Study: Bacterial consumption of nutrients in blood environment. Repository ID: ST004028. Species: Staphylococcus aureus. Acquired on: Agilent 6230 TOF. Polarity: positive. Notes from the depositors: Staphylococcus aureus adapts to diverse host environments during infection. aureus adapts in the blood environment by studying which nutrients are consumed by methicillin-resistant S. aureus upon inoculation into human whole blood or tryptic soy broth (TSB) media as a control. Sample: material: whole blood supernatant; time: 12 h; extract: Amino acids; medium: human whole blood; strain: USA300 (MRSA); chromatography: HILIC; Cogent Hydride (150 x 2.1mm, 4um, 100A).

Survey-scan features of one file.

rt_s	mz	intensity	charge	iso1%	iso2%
1215	199.085	1.0e4	-	-	-
1216	246.123	1.3e4	-	-	-
1216	262.092	1.1e4	-	-	-
1216	325.160	7.7e3	-	-	-
1216	352.957	7.5e3	-	-	-
1216	218.147	7.4e3	-	-	-
1216	294.014	7.4e3	-	-	-
1217	293.131	1.9e4	-	-	-
1217	278.142	8.0e3	-	-	-
1219	278.214	1.8e4	-	-	-
1220	281.136	1.1e4	-	-	-
1220	302.972	8.6e3	-	-	-
1220	321.025	6.9e3	-	-	-
1221	223.104	1.8e4	-	-	-
1221	232.102	1.5e4	-	-	-
1221	323.164	8.3e3	-	-	-
1221	276.100	7.2e3	-	-	-
1222	200.051	1.2e4	-	-	-
1222	236.117	1.0e4	-	-	-
1223	76.037	1.8e4	-	-	-
1223	248.091	1.2e4	-	-	-
1223	277.114	9.7e3	-	-	-
1223	172.089	9.2e3	-	-	-
1223	352.954	8.2e3	-	-	-
1223	323.158	8.0e3	-	-	-
1223	77.508	8.0e3	-	-	-
1224	246.065	2.0e4	-	-	-
1224	316.976	7.7e3	-	-	-
1224	277.174	7.3e3	-	-	-
1225	150.123	1.1e4	-	-	-
1225	179.541	8.5e3	-	-	-
1226	159.004	1.4e4	-	-	-
1226	189.063	6.4e3	-	-	-
1227	321.029	7.7e3	-	-	-
1228	249.107	2.1e4	-	-	-
1228	176.139	7.2e3	-	-	-
1229	159.007	1.5e4	-	-	-
1229	315.024	8.2e3	-	-	-
1229	216.091	8.0e3	-	-	-
1230	285.114	1.3e4	-	-	-
1230	104.098	1.3e4	-	-	-
1230	335.039	9.5e3	-	-	-
1230	280.157	9.5e3	-	-	-
1230	273.082	9.2e3	-	-	-
1230	315.033	8.3e3	-	-	-
1231	127.069	2.9e4	-	-	-
1231	142.071	1.1e4	-	-	-
1231	176.042	7.7e3	-	-	-
1231	266.109	7.5e3	-	-	-
1231	263.181	6.7e3	-	-	-
1232	235.110	1.2e4	-	-	-
1232	232.151	8.8e3	-	-	-
1233	127.032	3.2e4	-	-	-
1233	232.100	1.4e4	-	-	-
1233	192.082	9.3e3	-	-	-
1233	252.990	6.9e3	-	-	-
1234	218.148	7.0e3	-	-	-
1234	219.137	6.9e3	-	-	-
1235	205.061	1.3e4	-	-	-
1235	313.999	1.0e4	-	-	-
1235	322.241	8.2e3	-	-	-
1235	179.544	7.4e3	-	-	-
1235	520.342	7.1e3	-	-	-
1236	241.101	3.3e4	-	-	-
1236	210.103	2.1e4	-	-	-
1237	254.115	9.2e3	-	-	-
1238	279.122	1.4e4	-	-	-
1238	175.031	7.3e3	-	-	-
1239	223.101	1.9e4	-	-	-
1239	84.995	1.3e4	-	-	-
1239	470.969	6.8e3	-	-	-
1240	134.085	2.1e4	-	-	-
1240	278.204	1.8e4	-	-	-
1240	219.127	7.6e3	-	-	-
1241	270.114	1.4e4	-	-	-
1241	176.044	7.4e3	-	-	-
1241	189.067	6.9e3	-	-	-
1242	213.105	1.8e4	-	-	-
1242	272.101	1.0e4	-	-	-
1242	199.126	9.3e3	-	-	-
1242	204.026	6.9e3	-	-	-
1243	296.157	9.7e3	-	-	-
1243	254.113	8.6e3	-	-	-
1244	293.136	2.1e4	-	-	-
1244	233.076	1.5e4	-	-	-
1244	278.144	1.0e4	-	-	-
1244	280.162	1.0e4	-	-	-
1245	246.066	2.0e4	-	-	-
1245	205.058	1.5e4	-	-	-
1245	172.088	1.0e4	-	-	-
1245	321.026	7.1e3	-	-	-
1245	104.062	7.1e3	-	-	-
1246	127.046	3.2e4	-	-	-
1246	219.058	8.6e3	-	-	-
1246	273.165	6.7e3	-	-	-
1247	76.036	1.6e4	-	-	-
1247	133.559	7.6e3	-	-	-
1248	215.117	2.6e4	-	-	-
1248	228.100	2.4e4	-	-	-
1248	248.090	1.2e4	-	-	-
1248	291.103	1.1e4	-	-	-
1249	104.105	1.4e4	-	-	-
1249	325.162	8.3e3	-	-	-
1249	165.009	6.7e3	-	-	-
1250	232.103	1.5e4	-	-	-
1250	309.141	1.4e4	-	-	-
1250	219.130	8.2e3	-	-	-
1251	246.123	1.2e4	-	-	-
1251	307.130	1.2e4	-	-	-
1251	323.162	8.3e3	-	-	-
1251	294.013	7.7e3	-	-	-
1251	266.112	7.5e3	-	-	-
1252	223.102	2.0e4	-	-	-
1252	281.135	1.2e4	-	-	-
1252	273.083	9.3e3	-	-	-
1252	154.073	7.0e3	-	-	-
1253	327.075	1.1e4	-	-	-
1253	62.025	8.2e3	-	-	-
1253	218.148	6.8e3	-	-	-
1253	362.977	6.7e3	-	-	-
1254	232.151	8.8e3	-	-	-
1254	276.090	8.1e3	-	-	-
1254	104.059	6.8e3	-	-	-
1255	127.031	3.5e4	-	-	-
1255	213.109	1.7e4	-	-	-
1255	240.125	1.0e4	-	-	-
1255	276.096	8.9e3	-	-	-
1255	212.105	8.8e3	-	-	-
1256	150.121	9.9e3	-	-	-
1256	159.081	7.7e3	-	-	-
1256	147.001	7.2e3	-	-	-
1257	246.126	1.3e4	-	-	-
1257	277.121	1.1e4	-	-	-
1258	200.053	1.3e4	-	-	-
1258	273.088	9.7e3	-	-	-
1258	133.559	6.6e3	-	-	-
1259	381.213	7.7e3	-	-	-
1260	241.099	3.4e4	-	-	-
1260	104.063	7.4e3	-	-	-
1261	127.045	3.3e4	-	-	-
1261	196.096	1.8e4	-	-	-
1261	305.119	1.2e4	-	-	-
1262	297.154	1.1e4	-	-	-
1262	278.140	9.8e3	-	-	-
1262	369.065	6.4e3	-	-	-
1263	321.028	6.9e3	-	-	-
1263	189.065	6.7e3	-	-	-
1264	217.045	1.9e4	-	-	-
1264	112.554	1.2e4	-	-	-
1264	84.994	1.1e4	-	-	-
1264	296.160	9.0e3	-	-	-
1264	224.107	7.8e3	-	-	-
1265	322.184	1.9e4	-	-	-
1265	520.343	7.2e3	-	-	-
1267	144.119	1.7e4	-	-	-
1267	113.048	9.4e3	-	-	-
1267	104.060	6.8e3	-	-	-
1269	276.214	6.9e3	-	-	-
1270	115.045	3.2e4	-	-	-
1270	235.108	1.3e4	-	-	-
1270	209.183	7.1e3	-	-	-
1270	175.048	6.4e3	-	-	-
1271	104.100	1.3e4	-	-	-
1271	212.109	7.9e3	-	-	-
1272	321.026	6.8e3	-	-	-
1273	199.085	1.0e4	-	-	-
1274	279.125	1.3e4	-	-	-
1274	115.079	1.3e4	-	-	-
1275	134.085	2.0e4	-	-	-
1275	362.975	6.5e3	-	-	-
1276	399.245	7.9e3	-	-	-
1277	210.104	2.4e4	-	-	-
1277	281.136	1.3e4	-	-	-
1277	323.158	1.0e4	-	-	-
1277	176.041	8.0e3	-	-	-
1278	127.045	3.3e4	-	-	-
1279	234.116	1.3e4	-	-	-
1279	104.060	7.8e3	-	-	-
1280	279.123	1.3e4	-	-	-
1280	315.030	9.2e3	-	-	-
1281	270.114	1.4e4	-	-	-
1281	74.527	1.3e4	-	-	-
1281	112.551	1.2e4	-	-	-
1282	144.117	1.7e4	-	-	-
1282	277.128	9.9e3	-	-	-
1282	232.151	8.3e3	-	-	-
1282	266.113	7.9e3	-	-	-
1284	293.134	2.4e4	-	-	-
1284	200.006	1.5e4	-	-	-
1284	413.226	8.9e3	-	-	-
1284	279.213	6.5e3	-	-	-
1285	352.955	7.7e3	-	-	-
1285	292.138	6.7e3	-	-	-
1286	309.143	1.5e4	-	-	-
1286	246.123	1.3e4	-	-	-
1286	235.113	1.3e4	-	-	-
1286	189.060	7.4e3	-	-	-
1287	159.007	1.4e4	-	-	-
1287	262.096	1.2e4	-	-	-
1287	236.118	1.2e4	-	-	-
